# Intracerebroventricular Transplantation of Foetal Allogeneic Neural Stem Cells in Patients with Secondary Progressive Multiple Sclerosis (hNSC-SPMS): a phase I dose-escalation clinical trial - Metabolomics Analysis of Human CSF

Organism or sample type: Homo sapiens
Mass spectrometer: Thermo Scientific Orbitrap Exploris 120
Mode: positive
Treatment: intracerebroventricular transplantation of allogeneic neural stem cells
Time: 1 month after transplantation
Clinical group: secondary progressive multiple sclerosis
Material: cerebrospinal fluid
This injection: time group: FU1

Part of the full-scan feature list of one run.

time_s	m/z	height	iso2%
114	89.0084	1.3e5	-
114	373.0980	1.2e5	-
114	223.1693	1.2e5	-
114	102.5094	1.1e5	-
114	256.2635	1.1e5	-
114	303.0584	1.1e5	-
114	112.0181	8.5e5	-
114	581.3512	7.0e5	-
114	329.1596	5.6e5	-
114	625.3774	5.1e5	-
114	620.4220	3.4e5	-
114	97.5145	2.7e5	-
114	669.4039	2.6e5	-
114	368.2091	2.6e5	-
114	664.4484	2.5e5	-
114	409.7578	2.0e5	-
114	387.7447	1.9e5	-
114	131.9743	1.9e5	-
114	365.7316	1.8e5	-
114	412.2354	1.6e5	-
114	390.2223	1.6e5	-
114	713.4301	1.6e5	-
114	109.1014	1.3e5	-
114	708.4745	1.2e5	-
114	431.7709	1.2e5	-
114	68.9935	1.1e5	-
114	201.1849	9.7e4	-
114	346.2274	9.6e4	-
114	390.2536	8.2e4	-
114	243.1202	7.1e5	-
114	463.2516	2.4e5	-
114	137.1325	2.1e5	-
114	507.2778	1.9e5	-
114	83.0605	1.8e5	-
114	213.1597	1.6e5	-
114	502.3224	1.5e5	-
114	551.3042	1.5e5	-
114	546.3487	1.4e5	-
114	595.3308	1.2e5	-
114	114.0173	1.2e5	-
114	114.0664	1.0e5	-
114	590.3750	8.8e4	-
114	639.3570	8.3e4	-
115	246.2428	7.5e5	-
115	287.1465	6.0e5	-
115	331.1727	5.2e5	-
115	375.1990	4.6e5	-
115	175.0341	3.8e5	-
115	419.2253	3.3e5	-
115	441.2461	2.7e5	-
115	414.2698	1.9e5	-
115	458.2961	1.8e5	-
115	370.2436	1.7e5	-
115	445.2774	1.3e5	-
115	265.1646	1.3e5	-
115	326.2174	1.2e5	-
115	315.1779	1.2e5	-
115	140.0683	3.7e5	-
115	359.2041	1.6e5	-
115	447.2567	1.1e5	-
115	309.1907	1.0e5	-
115	442.3012	9.7e4	-
115	171.0139	2.7e5	-
115	194.0299	2.7e5	-
115	269.1358	1.1e5	-
115	327.2165	1.0e5	-
116	438.7787	3.4e5	-
116	460.7920	2.6e5	-
116	367.2091	2.5e5	-
116	554.1762	2.3e5	28
116	482.8051	2.2e5	-
116	436.3009	2.1e5	-
116	427.7878	1.4e5	-
116	504.8184	1.3e5	-
116	630.1920	1.2e5	-
116	480.3274	1.2e5	-
116	449.8010	1.0e5	-
116	291.1957	8.3e4	-
116	99.5124	5.0e5	-
116	678.4638	4.2e5	-
116	416.7657	4.1e5	-
116	394.7525	3.8e5	-
116	267.1566	2.8e5	-
116	375.2172	2.6e5	-
116	118.5278	2.6e5	-
116	722.4902	2.6e5	-
116	397.2302	2.5e5	-
116	386.2393	2.1e5	-
116	727.4457	2.1e5	-
116	153.0547	2.0e5	-
116	376.2021	1.9e5	-
116	419.2434	1.8e5	-
116	375.2481	1.8e5	-
116	383.7615	1.7e5	-
116	408.2523	1.7e5	-
116	353.2353	1.6e5	-
116	364.2261	1.6e5	-
116	265.0354	1.5e5	-
116	405.7748	1.5e5	-
116	397.2614	1.5e5	-
116	661.4373	1.3e5	-
116	227.1641	1.1e5	-
116	112.5279	9.1e4	-
116	225.0429	8.3e4	-
116	551.3406	9.8e5	-
116	502.3589	9.5e5	-
116	546.3852	9.1e5	-
116	590.4115	8.1e5	-
116	595.3669	8.0e5	-
116	639.3931	6.2e5	-
116	634.4377	5.8e5	-
116	683.4194	4.1e5	-
116	345.2271	2.8e5	-
116	529.3584	2.7e5	-
116	573.3848	2.5e5	-
116	158.0635	2.1e5	-
116	617.4110	1.9e5	-
116	287.0175	1.7e5	-
116	127.1119	9.6e4	-
116	141.9587	9.9e5	-
116	458.3326	7.5e5	-
116	177.0398	7.5e5	-
116	168.0550	7.0e5	-
116	90.9768	5.4e5	-
116	150.0445	5.3e5	-
116	414.3063	5.1e5	-
116	169.0347	4.7e5	-
116	302.0200	4.2e5	-
116	166.1121	3.7e5	-
116	191.0710	3.5e5	-
116	485.3322	3.4e5	-
116	159.9692	3.4e5	-
116	397.2797	3.2e5	-
116	223.9884	3.0e5	-
116	441.3059	3.0e5	-
116	140.1071	2.9e5	-
116	192.0507	2.9e5	-
116	199.1692	2.4e5	-
116	131.5336	2.2e5	-
116	172.9563	2.0e5	-
116	283.0304	1.8e5	-
116	207.0867	1.6e5	-
116	135.0030	1.6e5	-
116	239.1616	1.5e5	-
116	341.0335	1.2e5	-
116	653.3726	1.2e5	-
116	232.9855	1.2e5	-
116	180.9898	1.1e5	-
116	697.3991	9.3e4	-
116	186.9809	9.3e4	-
116	110.0602	8.4e4	-
116	444.3165	8.3e4	-
117	113.9639	9.5e5	-
117	375.2354	8.5e5	-
117	99.0138	3.0e5	-
117	353.2534	2.3e5	-
117	519.1391	2.3e5	-
117	151.0241	2.2e5	-
117	370.2800	1.7e5	-
117	279.1202	1.4e5	-
117	609.3462	1.3e5	-
117	174.0401	9.4e4	-
117	447.1166	9.0e4	-
117	139.9880	8.3e4	-
117	109.0226	4.4e5	-
117	331.2092	3.0e5	-
117	533.8392	2.7e5	-
117	555.8522	1.8e5	-
117	514.3038	1.7e5	-
117	565.3197	1.7e5	-
117	531.3615	1.6e5	-
117	560.3642	1.5e5	-
117	500.8351	1.5e5	-
117	604.3909	1.3e5	-
117	536.3168	1.1e5	-
117	467.7998	5.4e5	-
117	489.8130	4.2e5	-
117	470.2774	3.6e5	-
117	511.8261	3.2e5	-
117	492.2907	2.8e5	-
117	521.2935	2.3e5	-
117	487.3353	2.3e5	-
117	448.2960	2.2e5	-
117	371.2405	2.1e5	-
117	516.3382	1.9e5	-
117	509.3484	1.9e5	-
117	459.2865	1.8e5	-
117	481.2998	1.8e5	-
117	456.8088	1.7e5	-
117	470.3086	1.4e5	-
117	478.8219	1.4e5	-
117	503.3128	1.2e5	-
117	227.1754	8.4e4	-
117	163.1329	9.4e5	-
117	445.7866	6.4e5	-
117	423.7735	6.1e5	-
117	421.2959	4.7e5	-
117	443.3089	4.1e5	-
117	448.2643	3.9e5	-
117	472.3117	3.4e5	-
117	465.3221	3.1e5	-
117	415.2602	2.9e5	-
117	477.2672	2.9e5	-
117	434.7957	2.7e5	-
117	437.2734	2.6e5	-
117	412.7825	2.2e5	-
117	399.2827	2.0e5	-
117	426.2823	1.9e5	-
117	107.0705	1.6e5	-
117	474.7894	1.3e5	-
117	702.2140	9.7e4	-
117	505.2987	9.4e4	-
118	401.7604	7.4e5	-
118	389.2147	6.7e5	-
118	177.1274	6.5e5	-
118	433.2409	4.6e5	-
118	426.2513	4.5e5	-
118	379.7472	3.5e5	-
118	367.2091	3.4e5	-
118	393.2471	3.2e5	-
118	736.5060	2.9e5	-
118	428.2854	2.7e5	-
118	382.2561	2.6e5	-
118	390.7694	2.6e5	-
118	404.2691	2.4e5	-
118	384.2592	2.3e5	-
118	404.7398	2.1e5	-
118	360.2431	2.0e5	-
118	780.5320	1.6e5	-
118	340.2330	1.4e5	-
118	785.4875	1.3e5	-
118	452.7764	1.2e5	-
118	430.7631	1.2e5	-
118	417.2459	1.1e5	-
118	461.2723	1.1e5	-
118	368.7563	1.1e5	-
118	411.2589	1.0e5	-
118	367.2325	9.9e4	-
118	667.1770	8.8e4	-
118	345.1884	9.2e5	-
118	301.1622	7.5e5	-
118	110.5219	6.8e5	-
118	382.2250	6.7e5	-
118	697.4351	6.7e5	-
118	257.1359	6.4e5	-
118	692.4794	4.0e5	-
118	741.4615	3.6e5	-
118	121.9663	3.1e5	-
118	207.1591	2.9e5	-
118	360.2119	2.6e5	-
118	371.2339	2.5e5	-
118	327.2167	2.3e5	-
118	606.8865	2.2e5	-
118	90.0085	1.7e5	-
118	628.8992	1.7e5	-
118	103.9556	1.6e5	-
118	88.5092	1.6e5	-
118	675.4528	1.4e5	-
118	279.1803	1.2e5	-
118	361.2011	1.2e5	-
118	609.3645	1.2e5	-
118	323.2064	1.2e5	-
118	349.2209	1.1e5	-
118	411.2278	1.1e5	-
118	455.2539	8.8e4	-
118	604.4094	8.7e4	-
118	338.2300	8.6e4	-
118	650.9129	8.3e4	-
118	609.3823	8.6e5	-
118	653.4088	8.2e5	-
118	604.4271	5.3e5	-
118	648.4533	4.7e5	-
118	251.1617	2.9e5	-
118	562.8602	2.8e5	-
118	584.8734	2.4e5	-
118	631.4267	2.3e5	-
118	123.9645	1.9e5	-
118	587.4004	1.9e5	-
118	408.7499	1.4e5	-
118	711.4144	1.2e5	-
119	565.3561	8.8e5	-
119	115.0731	5.5e5	-
119	540.8471	4.3e5	-
119	543.3249	3.0e5	-
119	73.0468	2.4e5	-
119	99.0138	2.3e5	-
119	109.5218	2.1e5	-
119	565.3381	2.1e5	-
119	538.3694	2.1e5	-
119	543.3742	2.0e5	-
119	91.0575	1.6e5	-
119	529.8562	1.4e5	-
119	667.3883	1.3e5	-
119	560.3827	1.1e5	-
119	554.3468	1.0e5	-
119	521.3300	7.3e5	-
119	560.4008	5.4e5	-
119	518.8339	5.2e5	-
119	516.3746	4.6e5	-
119	521.3115	3.2e5	-
119	233.0784	3.1e5	-
119	516.3561	2.3e5	-
119	477.3162	1.8e5	-
119	510.3205	1.7e5	-
119	507.8429	1.7e5	-
119	499.3478	1.6e5	-
119	179.0637	1.6e5	-
119	499.3300	1.3e5	-
119	373.2197	1.2e5	-
119	474.8076	7.5e5	-
119	496.8207	6.1e5	-
119	477.3036	5.9e5	-
119	477.2859	4.6e5	-
119	499.2985	3.8e5	-
119	472.3301	3.7e5	-
119	472.3479	3.4e5	-
119	494.3431	2.9e5	-
119	463.8165	2.9e5	-
119	466.2944	2.8e5	-
119	485.8297	2.4e5	-
119	455.3035	1.9e5	-
119	488.3075	1.8e5	-
119	503.8103	1.6e5	-
119	329.1934	1.4e5	-
119	455.3214	1.3e5	-
119	217.0811	1.3e5	-
119	525.8234	1.1e5	-
119	662.4325	1.1e5	-
119	506.2883	9.0e4	-
119	129.1275	8.9e4	-
119	452.7945	1.0e6	-
119	455.2722	5.6e5	-
119	450.3168	4.9e5	-
119	444.2812	3.4e5	-
119	441.8035	3.4e5	-
119	230.2479	2.6e5	-
119	433.2899	2.1e5	-
119	481.7973	1.8e5	-
119	623.3617	1.8e5	-
119	657.9207	1.6e5	-
119	618.4062	1.2e5	-
120	430.7813	8.2e5	-
120	433.2591	7.4e5	-
120	422.2680	3.5e5	-
120	433.2773	3.4e5	-
120	419.7904	3.4e5	-
120	428.3036	3.4e5	-
120	411.2771	2.6e5	-
120	389.2637	2.3e5	-
120	635.9075	2.3e5	-
120	579.3356	2.0e5	-
120	574.3800	1.9e5	-
120	459.7841	1.8e5	-
120	428.3219	1.6e5	-
120	638.3852	1.6e5	-
120	462.2619	1.4e5	-
120	633.4298	1.3e5	-
120	593.1580	1.2e5	-
120	520.1392	9.6e4	-
120	411.2459	6.8e5	-
120	408.7682	6.7e5	-
120	400.2549	3.7e5	-
120	591.8812	3.4e5	-
120	161.0961	3.4e5	-
120	594.3589	2.9e5	-
120	613.8942	2.8e5	-
120	397.7772	1.9e5	-
120	530.3539	1.9e5	-
120	616.3720	1.9e5	-
120	389.2511	1.8e5	-
120	437.7710	1.7e5	-
120	440.2486	1.4e5	-
120	799.5030	1.3e5	-
120	794.5478	1.3e5	-
120	605.3811	1.0e5	-
120	405.2847	7.9e5	-
120	569.8681	6.0e5	-
120	389.2328	5.5e5	-
120	151.1230	3.9e5	-
120	386.7551	3.1e5	-
120	755.4768	2.9e5	-
120	535.3092	2.6e5	-
120	378.2417	2.6e5	-
120	486.3274	2.5e5	-
120	750.5215	2.4e5	-
120	367.2509	2.2e5	-
120	589.4036	2.2e5	-
120	567.3902	2.0e5	-
120	561.3549	1.6e5	-
120	418.2356	1.4e5	-
120	369.2637	1.3e5	-
120	558.8769	1.2e5	-
120	563.3410	8.3e4	-
120	598.8711	8.2e4	-
120	387.2742	8.8e5	-
120	547.8549	5.9e5	-
120	226.1802	5.3e5	-
120	711.4505	5.0e5	-
120	550.3326	4.7e5	-
120	244.1907	4.6e5	-
